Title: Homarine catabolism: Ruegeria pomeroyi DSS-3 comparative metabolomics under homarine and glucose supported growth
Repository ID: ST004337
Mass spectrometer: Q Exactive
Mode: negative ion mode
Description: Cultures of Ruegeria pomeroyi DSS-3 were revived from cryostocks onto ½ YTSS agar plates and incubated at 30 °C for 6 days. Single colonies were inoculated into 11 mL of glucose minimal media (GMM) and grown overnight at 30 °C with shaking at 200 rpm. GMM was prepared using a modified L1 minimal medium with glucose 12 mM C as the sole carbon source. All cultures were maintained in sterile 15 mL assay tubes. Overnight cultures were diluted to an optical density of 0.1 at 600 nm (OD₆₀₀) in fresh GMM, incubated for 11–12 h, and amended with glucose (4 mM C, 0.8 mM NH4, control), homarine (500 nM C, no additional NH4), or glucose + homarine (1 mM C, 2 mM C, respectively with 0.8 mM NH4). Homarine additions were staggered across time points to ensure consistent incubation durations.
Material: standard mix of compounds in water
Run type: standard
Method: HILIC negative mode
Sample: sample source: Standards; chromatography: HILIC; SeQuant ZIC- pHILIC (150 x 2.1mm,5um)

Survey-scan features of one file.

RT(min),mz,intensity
11.41,80.9156,5.6e4
11.42,61.0166,3.1e5
11.44,171.1381,5.3e4
11.44,129.0294,4.4e4
11.47,196.0221,6.1e4
11.47,156.9956,5.7e4
11.49,68.0130,2.8e5
11.49,163.0617,2.6e5
11.49,121.0509,2.6e5
11.49,82.0398,2.5e5
11.49,120.0556,2.4e5
11.49,136.0506,2.3e5
11.49,130.0400,2.1e5
11.49,171.0668,1.8e5
11.49,133.0509,1.8e5
11.49,124.0505,1.7e5
11.49,175.0617,1.7e5
11.49,159.0668,1.6e5
11.49,95.0239,1.5e5
11.49,149.0460,1.1e5
11.49,202.0728,7.9e4
11.49,146.0714,7.6e4
11.49,96.0555,7.5e4
11.49,90.0085,7.3e4
11.49,154.0613,6.6e4
11.49,133.0397,5.6e4
11.49,123.0189,5.2e4
11.49,127.0502,4.5e4
11.50,105.0446,2.4e5
11.50,131.0353,2.2e5
11.50,148.0506,2.1e5
11.50,118.0399,2.0e5
11.50,107.0432,1.9e5
11.50,122.0348,1.7e5
11.50,107.0239,1.2e5
11.50,84.0079,1.2e5
11.50,144.0557,9.9e4
11.50,130.0215,9.7e4
11.50,189.0773,8.0e4
11.50,67.0289,7.7e4
11.50,137.0346,6.1e4
11.50,146.0350,5.6e4
11.50,173.0459,5.3e4
11.50,190.0729,5.0e4
11.50,108.0385,4.9e4
11.52,86.0316,6.2e4
11.52,175.0433,5.8e4
11.52,123.9548,4.9e4
11.52,82.9597,4.0e4
11.54,227.2014,4.4e4
11.54,89.0232,4.3e4
11.55,96.9684,5.7e4
11.57,175.9536,4.2e4
11.58,311.9016,1.8e5
11.60,76.9868,8.4e4
11.60,198.0779,6.3e4
11.60,139.0503,3.9e4
11.62,130.0216,1.9e5
11.62,116.0342,7.1e4
11.62,123.9009,6.0e4
11.62,210.9312,5.6e4
11.62,84.0191,4.2e4
11.62,283.6374,4.0e4
11.62,95.9837,3.7e4
11.63,107.0371,5.3e4
11.63,134.0714,4.9e4
11.63,412.0038,4.4e4
11.63,272.8832,4.2e4
11.63,371.8683,4.2e4
11.65,116.0705,6.5e4
11.65,61.0261,5.7e4
11.65,72.9919,5.3e4
11.65,156.9514,4.6e4
11.66,79.9561,6.5e4
11.66,115.0057,5.1e4
11.68,134.9720,8.1e4
11.68,115.0025,4.9e4
11.68,76.9901,4.8e4
11.68,133.0591,4.6e4
11.70,117.0181,2.5e5
11.70,142.0499,1.1e5
11.70,182.0427,9.0e4
11.70,218.9631,4.8e4
11.71,389.9656,2.0e5
11.71,91.0208,1.3e5
11.71,61.0267,5.1e4
11.71,112.0141,3.9e4
11.73,467.9423,7.0e4
11.73,334.0267,6.6e4
11.74,311.9883,2.4e5
11.74,214.0801,1.2e5
11.76,88.0392,1.5e5
11.77,61.0166,3.0e5
11.77,112.0392,2.9e5
11.77,170.9962,5.5e4
11.79,98.0235,2.3e5
11.79,425.9835,9.6e4
11.80,145.0510,3.8e5
11.80,65.0132,2.9e5
11.80,136.0506,2.4e5
11.80,74.0235,1.8e5
11.80,157.0510,1.6e5
11.80,175.0618,1.3e5
11.80,348.0060,1.3e5
11.80,66.0085,1.3e5
11.80,173.0823,9.5e4
11.80,146.0714,8.6e4
11.80,663.1048,7.8e4
11.80,144.0557,6.6e4
11.80,160.0507,5.6e4
11.80,113.0345,5.3e4
11.80,72.0079,5.0e4
11.80,84.0191,4.9e4
11.80,152.0455,4.8e4
11.82,293.8911,1.3e5
11.82,284.2678,7.5e4
11.85,662.1020,2.5e5
11.85,192.9878,4.8e4
11.87,194.9393,2.0e5
11.87,169.9922,1.3e5
11.87,140.9645,5.2e4
11.88,558.0642,2.6e5
11.88,102.0549,2.4e5
11.88,156.9432,2.2e5
11.88,168.9997,9.7e4
11.90,90.9701,2.5e5
11.90,419.9401,5.1e4
11.90,115.0057,4.7e4
11.91,96.9836,2.4e5
11.91,115.0389,7.9e4
11.91,150.9697,7.1e4
11.91,61.0263,6.3e4
11.91,391.9084,4.0e4
11.93,131.0353,1.4e5
11.93,84.9894,4.1e4
11.93,228.0696,4.0e4
11.94,61.0169,2.9e5
11.94,130.0400,1.9e5
11.94,189.9785,8.0e4
11.94,171.1382,4.5e4
11.94,116.0243,4.3e4
11.97,61.0165,4.2e5
11.97,89.0232,4.6e4
11.97,95.0277,4.0e4
11.99,248.9836,6.3e4
12.01,71.0126,6.1e4
12.01,95.9835,5.5e4
12.02,370.8687,1.6e5
12.02,157.0112,5.6e4
12.02,112.0141,4.9e4
12.02,283.6374,4.1e4
12.04,65.0132,4.3e5
12.04,163.0617,2.5e5
12.04,66.0085,2.3e5
12.04,134.0349,2.0e5
12.04,108.0191,1.8e5
12.04,159.0667,1.6e5
12.04,90.0085,7.9e4
12.04,108.0555,6.6e4
12.04,96.0555,6.3e4
12.04,161.0455,5.7e4
12.04,326.9612,5.1e4
12.04,272.8834,4.9e4
12.05,312.8990,1.2e5
12.05,87.0187,4.9e4
12.07,132.0292,4.2e4
12.07,202.0727,4.0e4
12.09,90.9701,2.7e5
12.09,78.9578,1.4e5
12.09,76.9901,7.1e4
12.09,61.0269,7.0e4
12.10,246.9679,7.3e4
12.10,156.9507,4.8e4
12.12,302.5334,4.4e5
12.12,174.9611,1.7e5
12.12,61.0358,1.2e5
12.12,214.0806,1.0e5
12.12,494.9607,8.9e4
12.12,61.0063,5.2e4
12.12,105.9347,4.0e4
12.14,235.9533,1.7e5
12.14,214.0804,1.3e5
12.14,628.0559,1.2e5
12.14,78.9177,4.5e4
12.14,95.0277,4.2e4
12.17,122.0236,1.9e5
12.17,61.1154,1.6e5
12.17,166.0138,5.0e4
12.17,157.0112,4.6e4
12.19,221.9717,7.4e4
12.19,87.0188,5.6e4
12.19,245.9385,4.6e4
12.20,175.9536,6.3e4
12.20,239.9447,5.0e4
12.20,115.0057,4.8e4
12.22,168.9899,2.2e5
12.22,237.0548,2.0e5
12.22,313.9311,1.8e5
12.22,108.9951,6.0e4
12.22,171.1382,6.0e4
12.22,80.9156,4.0e4
12.23,117.0909,6.4e4
12.23,110.0429,4.5e4
12.23,160.0507,4.4e4
12.23,127.0502,4.1e4
12.25,140.9851,5.2e4
12.25,134.0714,4.9e4
12.25,82.0479,4.2e4
12.27,215.0094,3.8e4
12.28,96.9684,2.9e5
12.32,172.0621,6.2e4
12.32,199.1699,6.1e4
12.32,105.9347,5.3e4
12.33,61.0170,2.0e5
12.33,75.9934,5.6e4
12.35,131.0353,1.7e5
12.35,416.9833,1.1e5
12.35,80.0105,1.0e5
12.35,187.0619,6.1e4
12.35,135.0553,5.2e4
12.35,116.0243,3.8e4
12.37,134.0349,1.8e5
12.37,118.0399,1.7e5
12.38,61.0161,2.1e5
12.38,134.9595,9.3e4
12.40,162.9592,4.5e4
12.42,244.0214,2.3e5
12.43,61.0166,3.4e5
12.43,212.9374,6.3e4
12.45,214.0803,1.2e5
12.45,123.9577,4.6e4
12.47,68.0130,3.8e5
12.47,134.0349,2.7e5
12.47,65.9973,2.0e5
12.47,245.0136,1.8e5
12.47,95.0238,1.4e5
12.47,97.0395,1.3e5
12.47,93.0082,1.1e5
12.47,161.0459,1.0e5
12.47,173.0823,9.0e4
12.47,245.0218,9.0e4
12.47,108.0555,8.8e4
12.47,69.0082,8.1e4
12.47,182.9961,6.5e4
12.47,127.0502,4.7e4
12.48,113.0345,7.2e4
12.48,156.9507,3.9e4
12.50,122.9746,1.3e5
12.50,122.9664,5.5e4
12.50,234.9322,5.1e4
12.50,140.0455,4.4e4
12.52,61.0036,7.8e4
12.53,144.0557,7.4e4
12.53,146.0350,6.2e4
12.53,133.0397,5.6e4
12.53,94.0286,5.6e4
12.53,161.0825,4.8e4
12.53,201.0773,4.7e4
12.53,183.0669,4.3e4
12.55,157.0510,1.6e5
12.55,90.0085,9.3e4
12.55,149.0459,8.0e4
12.55,115.0025,6.9e4
12.55,89.0232,6.4e4
12.55,173.0459,6.3e4
12.55,165.0773,5.6e4
12.55,135.0299,4.5e4
12.55,119.0239,4.1e4
12.56,210.0589,1.3e5
12.56,96.0554,7.6e4
12.56,160.0508,6.3e4
12.56,284.2676,6.3e4
12.56,152.0456,5.5e4
12.58,214.0802,1.7e5
12.58,164.0456,4.2e4
12.60,157.0111,6.5e4
12.60,272.8834,6.4e4
12.60,208.9341,5.4e4
12.60,84.9894,4.7e4
12.61,74.9926,2.9e5
12.61,101.0232,2.2e5
12.61,123.0188,4.9e4
12.61,89.0133,3.9e4
12.63,61.0359,1.3e5
12.63,61.0091,4.9e4
12.63,218.9629,4.5e4
12.65,260.0258,8.8e4
12.65,112.0141,5.7e4
12.65,103.0388,5.2e4
12.65,82.9597,4.0e4
12.66,214.0815,1.6e5
12.66,363.0910,1.4e5
12.66,72.0079,6.6e4
12.68,585.1346,2.0e5
12.70,404.1045,1.3e5
12.70,66.0085,9.1e4
12.70,67.0289,5.0e4
12.70,123.9591,4.6e4
12.70,152.0344,4.3e4
12.71,363.0790,5.7e4
12.71,116.0242,3.9e4
12.73,134.0462,8.8e4
12.73,461.0424,6.4e4
12.73,94.0286,4.8e4
12.74,199.1698,6.6e4
12.74,61.0042,6.3e4
12.76,466.0020,8.5e4
12.76,190.0728,5.0e4
12.76,138.0298,3.9e4
12.79,283.6373,5.1e4
12.79,212.9374,3.8e4
12.81,427.0253,4.6e4
12.83,447.9909,5.1e4
12.86,129.0295,6.2e4
12.86,235.1211,6.0e4
12.86,112.0141,4.1e4
12.88,426.0223,3.4e5
12.88,188.9512,6.7e4
12.89,114.9250,9.2e4
12.89,87.0188,6.9e4
12.89,127.0502,6.5e4
12.89,232.8946,4.7e4
12.93,187.0617,7.4e4
12.93,93.0082,7.3e4
12.93,195.9053,5.1e4
12.93,61.0368,4.4e4
12.94,117.9275,4.9e4
12.94,101.0344,4.6e4
12.96,61.0165,1.9e5
12.96,173.0459,5.1e4
12.96,248.9217,4.5e4
12.98,190.0728,5.8e4
12.99,61.0167,3.6e5
12.99,144.0557,9.0e4
12.99,152.9655,8.0e4
12.99,137.0346,7.4e4
12.99,133.0397,6.1e4
12.99,266.9199,4.7e4
13.01,87.0187,4.8e4
13.01,208.9288,4.6e4
13.01,164.0456,4.1e4
13.03,108.0385,5.2e4
13.03,105.9348,5.0e4
13.03,165.0773,4.0e4
13.04,213.0736,1.4e5
13.06,282.0202,3.0e5
13.06,187.9459,5.4e4
13.07,82.0286,3.5e5
13.07,187.9501,2.1e5
13.07,152.0456,8.3e4
13.07,151.9731,6.6e4
13.07,135.0553,6.3e4
13.07,123.0188,5.8e4
13.07,69.0081,4.8e4
13.07,185.0823,4.2e4
13.07,84.0191,4.1e4
13.09,66.0085,1.3e5
13.09,150.0299,5.9e4
13.11,61.0165,1.8e5
13.11,587.0293,1.3e5
13.11,61.0262,5.4e4
13.12,61.0010,1.7e5
13.12,113.0345,6.4e4
13.12,110.0429,4.9e4
13.12,140.0455,4.1e4
13.14,282.5218,7.0e4
13.16,61.0168,1.5e5
13.17,144.9745,3.7e4
13.19,168.9804,9.8e4
13.19,103.0388,3.7e4
13.21,115.0056,4.5e4
13.22,96.9762,4.6e5
13.24,201.0776,5.1e4
13.24,107.0371,5.0e4
13.27,116.9274,3.8e5
13.27,71.0126,1.1e5
13.27,180.9574,7.5e4
13.27,198.0778,7.1e4
13.27,164.0820,5.2e4
13.27,123.9009,5.1e4
13.27,164.0456,4.8e4
13.27,195.9053,4.7e4
13.27,225.0891,4.7e4
13.31,248.9217,4.8e4
13.31,123.0187,4.7e4
13.31,226.9267,4.1e4
13.32,61.0165,1.8e5
13.32,677.6741,4.6e4
13.36,180.5209,9.3e4
13.36,162.9591,4.8e4
13.36,117.9275,4.3e4
13.37,221.0597,1.1e5
13.37,61.0268,5.2e4
13.39,384.0326,5.8e4
13.40,99.0076,4.2e4
13.42,171.0668,2.4e5
13.42,130.0400,2.4e5
13.42,162.0664,1.3e5
13.42,146.0713,1.2e5
13.42,90.0085,1.1e5
